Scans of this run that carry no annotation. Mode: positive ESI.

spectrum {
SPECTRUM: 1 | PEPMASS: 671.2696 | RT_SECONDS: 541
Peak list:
71.064 : 17
164.916 : 16
279.124 : 20
284.118 : 17
294.112 : 17
299.146 : 17
315.133 : 18
320.082 : 17
321.119 : 16
352.203 : 17
386.184 : 18
392.156 : 16
393.255 : 16
422.199 : 16
457.165 : 15
464.186 : 23
464.991 : 16
465.186 : 36
465.266 : 19
480.212 : 44
480.262 : 17
481.213 : 17
555.156 : 18
557.172 : 16
558.156 : 25
580.222 : 18
616.173 : 100
617.175 : 75
621.230 : 29
632.177 : 23
653.257 : 47
653.384 : 18
654.024 : 16
654.261 : 50
656.150 : 21
671.269 : 16
}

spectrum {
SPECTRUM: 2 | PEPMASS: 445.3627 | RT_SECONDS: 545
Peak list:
77.024 : 6
103.037 : 17
149.131 : 8
202.843 : 9
211.148 : 10
217.102 : 6
259.009 : 8
266.114 : 11
266.241 : 13
267.963 : 6
268.303 : 11
289.338 : 8
292.304 : 7
295.149 : 6
299.034 : 10
307.059 : 12
309.006 : 7
311.304 : 17
312.314 : 9
341.156 : 6
351.115 : 10
353.103 : 10
353.301 : 15
353.325 : 6
376.970 : 12
383.128 : 8
386.653 : 6
400.821 : 6
406.732 : 9
410.296 : 9
411.949 : 10
429.085 : 9
442.057 : 7
443.073 : 7
443.232 : 10
445.361 : 100
}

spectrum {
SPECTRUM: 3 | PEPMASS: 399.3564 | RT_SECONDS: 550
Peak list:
97.990 : 11
99.969 : 12
105.067 : 9
116.964 : 11
154.063 : 14
160.089 : 9
163.991 : 12
172.112 : 12
181.027 : 14
200.176 : 10
203.894 : 13
229.105 : 12
245.937 : 9
269.968 : 9
270.974 : 11
277.191 : 10
280.191 : 10
283.076 : 12
291.194 : 13
296.292 : 100
297.302 : 42
298.301 : 12
307.320 : 11
325.981 : 13
327.321 : 10
332.945 : 10
341.196 : 10
357.154 : 16
357.994 : 14
358.152 : 10
358.984 : 12
361.301 : 11
367.996 : 12
379.311 : 16
397.304 : 22
397.320 : 20
}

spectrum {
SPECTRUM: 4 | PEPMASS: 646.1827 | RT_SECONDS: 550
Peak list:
113.960 : 8
139.997 : 13
233.124 : 6
299.034 : 8
316.996 : 7
351.145 : 7
372.146 : 7
414.790 : 7
450.211 : 10
506.054 : 6
512.060 : 6
516.233 : 7
530.146 : 9
541.146 : 9
545.149 : 6
553.154 : 6
554.125 : 7
558.114 : 7
567.167 : 7
570.049 : 8
585.126 : 7
591.123 : 11
600.171 : 6
603.163 : 11
604.117 : 7
606.092 : 7
616.171 : 8
629.167 : 7
631.158 : 21
632.162 : 12
632.662 : 6
644.009 : 100
644.088 : 11
644.160 : 10
644.466 : 7
646.188 : 15
}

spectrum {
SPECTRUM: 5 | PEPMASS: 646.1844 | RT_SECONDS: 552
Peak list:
184.069 : 10
201.102 : 9
221.142 : 10
223.106 : 8
282.993 : 8
318.239 : 10
333.874 : 9
335.918 : 11
353.178 : 8
353.249 : 10
369.309 : 11
371.157 : 8
442.220 : 8
454.176 : 9
467.330 : 8
491.872 : 8
509.997 : 10
518.168 : 10
541.040 : 9
542.135 : 10
555.138 : 11
558.123 : 9
560.126 : 9
591.122 : 12
593.009 : 8
593.232 : 9
604.175 : 11
615.194 : 10
616.196 : 11
631.150 : 8
631.186 : 15
632.144 : 9
639.948 : 8
644.007 : 100
644.303 : 8
646.177 : 31
}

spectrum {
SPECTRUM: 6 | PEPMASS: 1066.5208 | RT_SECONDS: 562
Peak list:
235.830 : 6
254.987 : 6
311.123 : 7
326.214 : 6
340.987 : 4
371.184 : 5
374.977 : 6
393.449 : 5
421.182 : 7
515.425 : 7
557.162 : 6
558.166 : 5
570.533 : 5
571.782 : 6
580.528 : 5
614.175 : 5
615.163 : 7
616.087 : 5
616.174 : 100
616.433 : 6
617.177 : 51
617.266 : 5
618.155 : 10
619.190 : 6
624.658 : 5
634.192 : 8
636.189 : 5
678.141 : 5
710.080 : 5
714.658 : 5
752.172 : 6
809.978 : 5
871.508 : 5
885.531 : 5
886.016 : 6
947.757 : 5
}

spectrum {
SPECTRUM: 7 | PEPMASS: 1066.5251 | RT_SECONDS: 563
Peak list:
164.929 : 6
204.909 : 7
319.226 : 8
427.250 : 7
435.665 : 7
437.522 : 8
441.790 : 7
495.224 : 8
545.228 : 6
562.301 : 7
593.789 : 8
610.161 : 9
612.968 : 10
614.173 : 14
615.155 : 10
616.173 : 100
617.124 : 7
617.176 : 60
618.176 : 20
619.392 : 7
620.011 : 6
620.194 : 8
632.187 : 7
652.967 : 8
672.825 : 13
685.449 : 7
695.179 : 7
705.072 : 7
707.011 : 7
738.032 : 10
768.578 : 8
769.983 : 7
836.257 : 6
839.197 : 9
839.981 : 8
882.670 : 6
}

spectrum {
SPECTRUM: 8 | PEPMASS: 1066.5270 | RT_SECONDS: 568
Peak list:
193.008 : 6
252.843 : 5
255.286 : 5
305.174 : 5
316.232 : 4
319.215 : 11
369.183 : 7
379.072 : 6
494.760 : 8
496.145 : 5
527.285 : 4
557.156 : 4
558.170 : 9
566.651 : 5
614.179 : 7
615.174 : 6
616.176 : 100
616.581 : 5
616.773 : 6
617.177 : 23
617.254 : 7
618.178 : 15
619.185 : 5
647.179 : 6
651.023 : 5
653.140 : 6
656.156 : 5
657.180 : 5
743.263 : 4
746.909 : 6
822.723 : 8
825.445 : 7
955.988 : 8
979.175 : 5
1029.206 : 6
1063.101 : 6
}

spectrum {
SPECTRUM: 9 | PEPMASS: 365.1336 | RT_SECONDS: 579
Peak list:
105.033 : 10
121.099 : 13
161.129 : 18
192.100 : 10
202.877 : 14
212.960 : 18
221.884 : 12
228.994 : 18
241.873 : 14
246.920 : 13
254.134 : 16
264.150 : 10
264.925 : 16
271.112 : 11
275.822 : 16
296.852 : 12
327.188 : 16
333.961 : 8
339.106 : 15
363.158 : 35
363.241 : 13
365.133 : 100
}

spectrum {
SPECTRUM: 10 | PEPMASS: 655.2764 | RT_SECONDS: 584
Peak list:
139.002 : 6
164.924 : 8
244.144 : 11
252.947 : 8
301.152 : 7
335.124 : 9
351.033 : 9
361.236 : 8
362.234 : 8
386.176 : 6
390.132 : 8
420.167 : 9
434.148 : 6
439.128 : 6
471.668 : 9
473.335 : 7
510.495 : 7
535.731 : 8
544.161 : 8
555.172 : 8
557.163 : 45
557.267 : 8
558.168 : 16
559.176 : 6
561.137 : 8
607.277 : 6
614.177 : 18
615.178 : 9
616.173 : 100
616.373 : 6
617.178 : 53
618.181 : 15
623.237 : 7
643.155 : 6
649.219 : 6
652.144 : 9
}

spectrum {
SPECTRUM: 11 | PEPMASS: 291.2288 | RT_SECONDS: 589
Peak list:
107.067 : 11
147.079 : 9
155.021 : 11
156.965 : 10
172.948 : 8
174.940 : 6
231.122 : 5
232.018 : 12
247.880 : 10
248.992 : 10
250.085 : 9
255.143 : 8
268.884 : 7
275.968 : 6
291.227 : 100
}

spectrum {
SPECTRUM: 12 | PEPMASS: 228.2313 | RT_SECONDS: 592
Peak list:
97.966 : 10
110.027 : 7
133.051 : 7
145.929 : 10
146.928 : 10
146.957 : 8
148.089 : 11
163.945 : 6
164.947 : 7
167.914 : 10
179.013 : 7
179.950 : 8
181.942 : 7
186.953 : 7
194.067 : 7
206.886 : 10
223.903 : 6
226.181 : 7
226.217 : 10
228.232 : 100
}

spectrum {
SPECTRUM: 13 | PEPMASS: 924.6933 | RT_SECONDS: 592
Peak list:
180.847 : 7
222.107 : 6
254.819 : 6
303.063 : 5
305.368 : 7
307.272 : 8
405.110 : 5
432.832 : 5
433.833 : 7
471.456 : 5
473.338 : 100
473.972 : 7
474.339 : 40
474.430 : 7
475.339 : 10
508.701 : 5
598.098 : 5
616.188 : 7
618.171 : 5
657.766 : 5
665.010 : 6
670.619 : 5
733.960 : 5
769.978 : 5
790.975 : 5
805.019 : 6
856.137 : 8
876.862 : 5
883.089 : 5
890.168 : 6
891.034 : 6
892.233 : 7
905.027 : 5
921.807 : 5
922.011 : 21
923.002 : 20
}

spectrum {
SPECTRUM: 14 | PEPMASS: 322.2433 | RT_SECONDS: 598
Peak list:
125.095 : 30
137.010 : 32
151.938 : 18
192.991 : 16
203.943 : 34
209.082 : 36
229.156 : 23
235.123 : 32
242.808 : 28
277.853 : 36
303.238 : 25
307.299 : 33
322.243 : 100
}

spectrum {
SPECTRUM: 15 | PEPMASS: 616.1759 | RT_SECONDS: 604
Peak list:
125.989 : 2
131.082 : 3
158.954 : 2
205.097 : 2
241.147 : 3
249.215 : 2
266.092 : 3
270.912 : 2
301.133 : 2
354.655 : 3
393.971 : 2
415.973 : 2
430.399 : 2
431.237 : 2
448.475 : 3
460.318 : 3
471.033 : 2
498.150 : 7
499.149 : 2
501.980 : 2
511.138 : 2
533.902 : 2
534.784 : 2
543.149 : 5
555.163 : 3
556.154 : 3
557.161 : 34
557.342 : 2
558.163 : 22
558.267 : 3
559.169 : 5
559.952 : 3
560.164 : 3
613.436 : 2
614.181 : 10
616.175 : 100
}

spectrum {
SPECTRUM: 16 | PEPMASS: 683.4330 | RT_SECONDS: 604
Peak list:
153.136 : 9
213.064 : 9
213.921 : 8
221.071 : 7
251.136 : 9
264.984 : 13
293.245 : 11
301.137 : 10
331.155 : 10
337.300 : 9
357.085 : 8
359.041 : 10
371.122 : 9
379.243 : 8
386.911 : 9
429.089 : 8
435.225 : 9
465.137 : 8
473.189 : 8
519.821 : 7
523.126 : 9
531.186 : 9
545.609 : 8
570.158 : 10
583.286 : 8
595.156 : 11
596.971 : 9
615.214 : 7
618.364 : 7
644.209 : 8
645.113 : 10
654.253 : 9
656.163 : 17
667.401 : 7
679.487 : 9
683.431 : 100
}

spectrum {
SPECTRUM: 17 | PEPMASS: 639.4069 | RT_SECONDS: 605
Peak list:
184.080 : 11
185.077 : 12
203.064 : 10
212.090 : 7
214.116 : 8
232.139 : 8
242.278 : 10
246.149 : 14
247.204 : 9
251.098 : 11
262.772 : 14
262.907 : 12
272.000 : 12
287.134 : 9
301.135 : 16
337.253 : 9
347.222 : 8
360.806 : 7
363.109 : 10
365.135 : 11
397.853 : 5
427.748 : 11
429.167 : 7
435.740 : 6
469.245 : 6
483.003 : 8
538.200 : 5
544.929 : 9
553.273 : 7
558.725 : 8
610.181 : 5
616.152 : 10
617.193 : 9
636.463 : 9
639.408 : 100
}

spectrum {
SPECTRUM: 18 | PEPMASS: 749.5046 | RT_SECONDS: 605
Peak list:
88.060 : 7
96.090 : 8
138.936 : 11
150.074 : 7
163.111 : 7
176.091 : 7
177.106 : 6
177.127 : 7
178.128 : 6
187.073 : 6
194.098 : 8
211.133 : 7
255.181 : 6
286.828 : 6
290.086 : 10
292.254 : 6
297.161 : 7
299.196 : 8
301.140 : 100
302.145 : 12
309.188 : 6
319.156 : 6
375.898 : 7
383.937 : 6
393.011 : 6
398.242 : 6
408.077 : 5
413.956 : 6
538.053 : 7
558.448 : 6
561.331 : 7
616.161 : 7
618.399 : 6
618.997 : 7
718.442 : 7
749.504 : 10
}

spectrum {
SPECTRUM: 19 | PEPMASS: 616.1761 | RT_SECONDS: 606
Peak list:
133.084 : 5
174.145 : 5
177.116 : 4
249.096 : 5
256.198 : 4
276.926 : 4
292.233 : 4
292.923 : 5
320.132 : 4
341.020 : 4
344.240 : 5
355.161 : 4
389.155 : 4
392.346 : 4
394.854 : 4
486.161 : 4
495.357 : 4
497.149 : 7
498.145 : 12
499.159 : 9
522.417 : 5
547.151 : 4
554.925 : 7
555.164 : 4
556.139 : 5
557.160 : 90
558.016 : 5
558.166 : 38
558.231 : 6
559.168 : 9
560.192 : 4
573.414 : 4
600.040 : 4
614.183 : 11
614.357 : 4
616.177 : 100
}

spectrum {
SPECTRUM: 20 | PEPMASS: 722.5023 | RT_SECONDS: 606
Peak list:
104.108 : 18
147.080 : 15
163.114 : 15
165.092 : 15
184.068 : 16
192.147 : 19
198.070 : 16
201.086 : 18
219.122 : 13
219.767 : 13
223.136 : 14
247.204 : 31
248.205 : 13
272.167 : 16
285.134 : 17
297.048 : 15
334.274 : 13
345.166 : 14
348.268 : 16
351.264 : 16
367.219 : 15
383.058 : 13
415.766 : 16
421.024 : 14
426.318 : 13
475.124 : 13
510.388 : 18
552.923 : 13
594.933 : 17
641.342 : 16
670.167 : 17
681.007 : 17
697.912 : 17
705.483 : 26
706.476 : 28
722.504 : 100
}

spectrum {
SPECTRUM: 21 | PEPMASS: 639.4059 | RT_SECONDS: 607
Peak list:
70.935 : 5
133.028 : 5
142.934 : 5
142.979 : 5
199.098 : 6
215.083 : 7
222.068 : 7
225.079 : 6
226.818 : 5
243.120 : 6
258.814 : 6
275.143 : 5
293.240 : 7
294.821 : 5
301.128 : 5
329.273 : 4
358.209 : 5
362.034 : 6
375.193 : 4
391.185 : 5
395.925 : 5
457.359 : 5
493.580 : 4
514.153 : 5
524.422 : 6
528.308 : 4
535.198 : 4
553.298 : 6
581.261 : 4
591.142 : 5
597.797 : 4
602.018 : 7
635.505 : 4
636.493 : 6
637.300 : 4
639.404 : 100
}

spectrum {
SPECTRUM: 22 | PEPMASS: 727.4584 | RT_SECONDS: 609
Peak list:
127.035 : 8
146.981 : 7
164.929 : 9
175.140 : 6
287.154 : 7
291.235 : 6
295.009 : 7
298.110 : 7
327.116 : 6
351.819 : 7
411.210 : 7
419.222 : 7
427.266 : 7
435.321 : 6
441.288 : 7
455.812 : 7
458.894 : 8
487.162 : 6
487.833 : 6
503.499 : 6
516.793 : 8
518.313 : 7
543.493 : 7
544.147 : 6
570.462 : 8
589.514 : 7
595.335 : 7
617.711 : 7
636.277 : 7
657.149 : 8
664.974 : 7
669.446 : 7
723.528 : 6
724.346 : 8
725.553 : 6
727.460 : 100
}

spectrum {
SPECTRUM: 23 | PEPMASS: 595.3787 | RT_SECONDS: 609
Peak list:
130.062 : 9
155.066 : 9
171.058 : 7
199.095 : 7
199.134 : 8
200.100 : 10
201.066 : 8
215.097 : 8
216.092 : 10
223.076 : 9
225.092 : 11
227.102 : 10
243.049 : 9
243.123 : 8
303.153 : 10
311.320 : 8
323.034 : 9
325.131 : 7
329.316 : 8
331.173 : 10
332.169 : 7
347.165 : 8
376.709 : 8
386.880 : 10
403.264 : 8
450.341 : 8
455.392 : 8
494.163 : 7
509.285 : 15
552.670 : 8
560.836 : 9
562.655 : 8
592.443 : 10
593.120 : 7
593.415 : 9
595.378 : 100
}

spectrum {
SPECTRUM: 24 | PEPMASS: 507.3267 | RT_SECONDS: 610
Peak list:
113.058 : 11
149.024 : 9
155.067 : 11
163.053 : 9
165.135 : 11
181.093 : 10
181.940 : 9
183.137 : 8
220.052 : 6
228.194 : 8
243.123 : 8
250.792 : 7
257.992 : 8
259.111 : 8
261.150 : 6
265.081 : 11
266.173 : 10
267.117 : 7
287.148 : 9
314.142 : 12
341.306 : 8
355.100 : 8
356.848 : 7
382.194 : 6
420.240 : 10
422.215 : 8
443.268 : 8
451.359 : 8
457.801 : 7
464.250 : 8
470.132 : 7
473.833 : 6
489.296 : 8
504.320 : 7
505.133 : 10
507.329 : 100
}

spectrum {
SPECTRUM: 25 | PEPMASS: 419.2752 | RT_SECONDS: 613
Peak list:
99.985 : 8
114.964 : 9
120.082 : 6
127.033 : 9
157.060 : 11
171.066 : 10
174.158 : 9
180.992 : 5
184.075 : 8
223.002 : 10
223.897 : 10
234.924 : 11
251.186 : 10
265.136 : 7
288.977 : 10
292.808 : 6
293.808 : 13
321.874 : 8
332.173 : 8
333.732 : 6
335.179 : 8
351.652 : 6
360.251 : 9
366.153 : 7
373.166 : 7
374.062 : 5
377.213 : 12
378.071 : 9
379.189 : 10
383.194 : 8
385.278 : 6
395.099 : 5
419.275 : 100
}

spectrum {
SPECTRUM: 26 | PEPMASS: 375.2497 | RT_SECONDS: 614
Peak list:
106.872 : 15
107.049 : 9
124.090 : 12
143.010 : 12
150.911 : 12
155.973 : 12
173.131 : 14
184.078 : 12
190.967 : 10
240.022 : 12
249.105 : 10
254.140 : 8
295.159 : 5
313.949 : 13
318.860 : 12
321.182 : 6
343.193 : 10
352.857 : 9
357.057 : 14
370.078 : 5
372.360 : 7
373.170 : 9
375.252 : 100
}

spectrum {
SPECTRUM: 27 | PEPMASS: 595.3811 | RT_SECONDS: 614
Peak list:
83.099 : 5
111.043 : 4
121.073 : 5
147.082 : 5
166.092 : 4
171.061 : 3
183.103 : 3
184.075 : 4
198.148 : 3
223.068 : 3
241.957 : 3
243.133 : 3
271.151 : 4
279.127 : 4
292.301 : 3
292.866 : 3
295.269 : 4
296.110 : 4
315.183 : 4
332.785 : 4
347.159 : 4
358.096 : 3
361.380 : 3
450.338 : 4
451.351 : 4
474.703 : 3
485.155 : 4
501.361 : 3
502.274 : 3
507.258 : 4
507.289 : 3
510.267 : 3
543.897 : 3
556.645 : 3
593.416 : 4
595.380 : 100
}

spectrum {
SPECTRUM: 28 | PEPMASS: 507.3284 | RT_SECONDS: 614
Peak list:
111.038 : 4
116.082 : 3
127.033 : 3
155.067 : 5
167.137 : 3
179.982 : 3
184.904 : 4
187.059 : 4
194.075 : 4
208.137 : 3
229.135 : 3
252.113 : 4
268.128 : 3
269.135 : 4
281.067 : 4
284.899 : 4
287.145 : 4
291.062 : 4
291.235 : 3
313.249 : 4
314.143 : 9
322.966 : 3
326.778 : 3
337.133 : 3
350.085 : 3
381.187 : 5
381.456 : 3
421.216 : 10
422.865 : 5
423.232 : 3
435.234 : 3
442.910 : 4
468.242 : 3
474.309 : 4
505.406 : 3
507.327 : 100
}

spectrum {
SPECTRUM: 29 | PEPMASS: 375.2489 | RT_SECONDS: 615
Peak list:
98.939 : 7
119.078 : 11
144.082 : 7
166.167 : 8
169.049 : 6
177.016 : 5
185.069 : 6
209.116 : 11
211.102 : 4
212.815 : 8
217.996 : 8
256.835 : 6
264.263 : 8
267.888 : 7
273.030 : 7
309.947 : 5
311.829 : 8
315.105 : 5
322.131 : 8
335.307 : 8
335.401 : 4
337.253 : 9
341.211 : 5
352.857 : 7
353.208 : 5
353.888 : 5
355.839 : 9
359.154 : 5
359.222 : 7
359.848 : 8
373.182 : 6
373.220 : 7
375.249 : 100
}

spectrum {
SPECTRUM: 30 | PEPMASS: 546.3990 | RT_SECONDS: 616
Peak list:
103.054 : 9
121.061 : 19
125.038 : 11
133.060 : 9
133.117 : 11
140.907 : 9
146.978 : 10
147.080 : 24
149.010 : 9
163.116 : 11
175.114 : 11
177.114 : 11
178.115 : 9
198.064 : 11
247.202 : 15
253.146 : 9
254.150 : 9
257.004 : 11
266.156 : 10
287.815 : 12
291.229 : 22
310.952 : 9
316.184 : 11
341.112 : 10
369.974 : 11
378.024 : 13
402.949 : 9
403.228 : 13
482.348 : 10
486.868 : 12
487.278 : 9
529.374 : 100
530.378 : 19
543.493 : 10
544.221 : 12
546.397 : 72
}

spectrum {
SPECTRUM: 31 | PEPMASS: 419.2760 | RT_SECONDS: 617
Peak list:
111.047 : 6
125.000 : 5
127.034 : 4
142.065 : 3
155.066 : 3
168.009 : 4
171.066 : 3
174.132 : 4
184.071 : 10
189.810 : 3
198.151 : 4
203.109 : 5
213.895 : 3
214.043 : 5
233.814 : 4
236.099 : 3
247.936 : 4
250.299 : 5
259.889 : 5
275.318 : 4
289.051 : 4
293.206 : 3
307.021 : 3
310.311 : 4
324.834 : 4
333.164 : 10
336.815 : 3
342.394 : 4
348.680 : 3
367.772 : 4
368.813 : 4
400.248 : 3
400.387 : 3
402.075 : 3
406.159 : 4
419.277 : 100
}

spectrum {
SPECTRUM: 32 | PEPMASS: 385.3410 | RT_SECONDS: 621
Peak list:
59.926 : 7
103.052 : 14
107.082 : 9
114.050 : 9
118.052 : 17
133.101 : 10
143.083 : 12
143.950 : 7
149.136 : 11
168.099 : 7
191.960 : 8
198.218 : 6
201.974 : 7
212.934 : 9
215.001 : 8
217.131 : 10
240.197 : 7
257.061 : 11
268.293 : 8
292.297 : 20
293.304 : 8
294.280 : 8
300.149 : 7
305.876 : 6
310.304 : 10
311.310 : 20
319.048 : 6
319.158 : 8
323.223 : 10
323.827 : 15
324.324 : 15
354.314 : 8
366.317 : 11
368.324 : 7
383.307 : 7
385.342 : 100
}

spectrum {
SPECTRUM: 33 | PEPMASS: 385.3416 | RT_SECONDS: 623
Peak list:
101.067 : 11
103.060 : 11
111.114 : 9
126.035 : 8
129.055 : 14
149.133 : 8
159.082 : 12
196.110 : 9
198.218 : 13
201.972 : 8
209.110 : 8
233.218 : 11
243.210 : 10
268.299 : 23
269.233 : 8
269.308 : 9
283.053 : 10
283.310 : 9
305.837 : 10
307.299 : 10
309.163 : 11
310.311 : 8
311.311 : 8
312.331 : 8
321.001 : 11
325.318 : 11
330.988 : 11
346.237 : 8
346.855 : 9
348.761 : 11
354.316 : 14
355.059 : 8
355.280 : 12
365.096 : 10
383.287 : 11
385.342 : 100
}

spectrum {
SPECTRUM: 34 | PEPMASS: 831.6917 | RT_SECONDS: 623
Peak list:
95.089 : 12
184.073 : 100
185.074 : 15
186.079 : 16
209.067 : 13
215.050 : 9
264.272 : 11
270.141 : 14
374.096 : 10
378.155 : 10
385.173 : 12
402.215 : 10
412.376 : 9
491.030 : 11
542.738 : 11
567.299 : 11
574.152 : 8
576.985 : 9
579.126 : 10
584.919 : 11
622.012 : 13
652.627 : 10
654.441 : 9
669.086 : 11
670.624 : 9
671.637 : 11
687.620 : 15
689.677 : 11
690.673 : 10
694.235 : 10
731.581 : 8
734.789 : 10
753.966 : 9
827.700 : 11
829.653 : 11
831.680 : 53
}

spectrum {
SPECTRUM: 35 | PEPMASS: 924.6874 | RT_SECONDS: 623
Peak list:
140.909 : 3
190.067 : 3
259.303 : 2
301.214 : 3
313.354 : 2
331.039 : 3
336.133 : 2
341.200 : 3
399.187 : 3
457.210 : 3
461.171 : 2
470.382 : 2
473.271 : 4
473.338 : 100
474.341 : 33
475.353 : 7
475.421 : 3
476.344 : 2
478.157 : 2
478.313 : 2
514.397 : 3
540.915 : 2
546.365 : 2
586.420 : 3
616.182 : 3
624.866 : 3
662.945 : 2
676.138 : 2
687.355 : 2
690.809 : 3
724.501 : 3
832.003 : 2
912.836 : 2
922.011 : 11
923.010 : 3
923.122 : 2
}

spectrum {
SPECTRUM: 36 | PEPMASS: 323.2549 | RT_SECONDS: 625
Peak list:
80.937 : 8
95.068 : 10
97.067 : 7
109.101 : 6
111.118 : 8
119.086 : 6
121.018 : 3
149.136 : 3
153.121 : 7
155.036 : 5
173.126 : 9
185.077 : 8
185.150 : 6
198.999 : 9
200.137 : 8
209.128 : 7
213.186 : 4
227.197 : 8
228.927 : 6
240.132 : 7
245.192 : 7
247.235 : 5
261.186 : 3
264.764 : 5
265.245 : 8
265.298 : 5
266.250 : 4
281.167 : 6
283.260 : 14
284.258 : 5
293.209 : 8
293.246 : 10
321.207 : 6
321.242 : 10
321.703 : 5
323.255 : 100
}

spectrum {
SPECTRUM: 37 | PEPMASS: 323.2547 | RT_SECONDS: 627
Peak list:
94.896 : 7
97.096 : 6
113.035 : 7
123.118 : 8
138.934 : 5
149.131 : 4
149.938 : 5
167.144 : 6
171.141 : 4
181.155 : 5
185.147 : 6
195.168 : 5
195.888 : 6
196.172 : 5
199.168 : 4
199.213 : 5
211.096 : 4
211.145 : 6
216.897 : 6
218.886 : 4
227.180 : 4
227.201 : 5
228.976 : 6
241.101 : 4
247.113 : 8
247.241 : 6
265.248 : 7
266.211 : 5
266.261 : 7
283.262 : 11
284.268 : 4
299.041 : 6
304.188 : 5
307.177 : 6
321.231 : 8
323.255 : 100
}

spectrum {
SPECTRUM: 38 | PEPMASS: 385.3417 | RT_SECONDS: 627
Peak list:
95.082 : 8
96.079 : 9
98.070 : 8
107.084 : 5
117.989 : 7
130.044 : 6
137.152 : 7
143.945 : 7
149.131 : 8
152.959 : 6
192.942 : 7
193.204 : 6
203.066 : 8
208.212 : 5
224.155 : 8
231.128 : 6
236.238 : 6
249.258 : 6
252.896 : 6
268.296 : 17
275.268 : 7
282.311 : 12
292.321 : 6
293.297 : 6
310.312 : 22
311.306 : 10
311.350 : 7
323.252 : 9
323.309 : 9
335.316 : 8
336.279 : 7
342.037 : 6
345.240 : 6
365.317 : 6
382.400 : 6
385.340 : 100
}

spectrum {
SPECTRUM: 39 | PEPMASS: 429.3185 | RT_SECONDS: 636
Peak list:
112.906 : 19
131.009 : 21
138.000 : 17
153.092 : 15
191.099 : 14
214.066 : 13
215.821 : 16
215.897 : 17
220.950 : 8
246.966 : 10
276.939 : 14
279.187 : 13
298.261 : 18
299.189 : 16
299.309 : 13
301.131 : 13
318.101 : 16
324.316 : 17
342.037 : 14
349.370 : 20
353.211 : 11
358.822 : 15
365.146 : 17
380.277 : 16
383.229 : 18
385.801 : 17
386.210 : 6
395.031 : 16
402.901 : 7
406.099 : 15
410.332 : 9
413.273 : 13
415.166 : 7
427.279 : 10
427.320 : 15
429.319 : 100
}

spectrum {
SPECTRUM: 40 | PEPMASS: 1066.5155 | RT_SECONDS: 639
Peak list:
329.071 : 6
332.201 : 7
335.124 : 7
365.206 : 7
402.809 : 6
474.339 : 6
494.662 : 5
497.407 : 6
504.115 : 8
527.992 : 7
542.326 : 6
545.242 : 7
563.202 : 6
580.365 : 5
588.202 : 6
614.185 : 12
615.184 : 13
615.342 : 9
616.178 : 100
617.178 : 46
617.282 : 11
618.185 : 6
619.110 : 6
619.145 : 6
619.184 : 8
620.135 : 6
634.168 : 6
725.519 : 6
748.012 : 8
759.571 : 6
768.081 : 7
778.939 : 6
937.297 : 6
943.460 : 6
955.010 : 6
1050.930 : 6
}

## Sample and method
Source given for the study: mixed oral bacterial isolates
MS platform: maXis
Medium: SHI medium with sucrose
Material: biofilm extract
Project: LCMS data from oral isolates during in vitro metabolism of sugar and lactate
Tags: oral bacteria
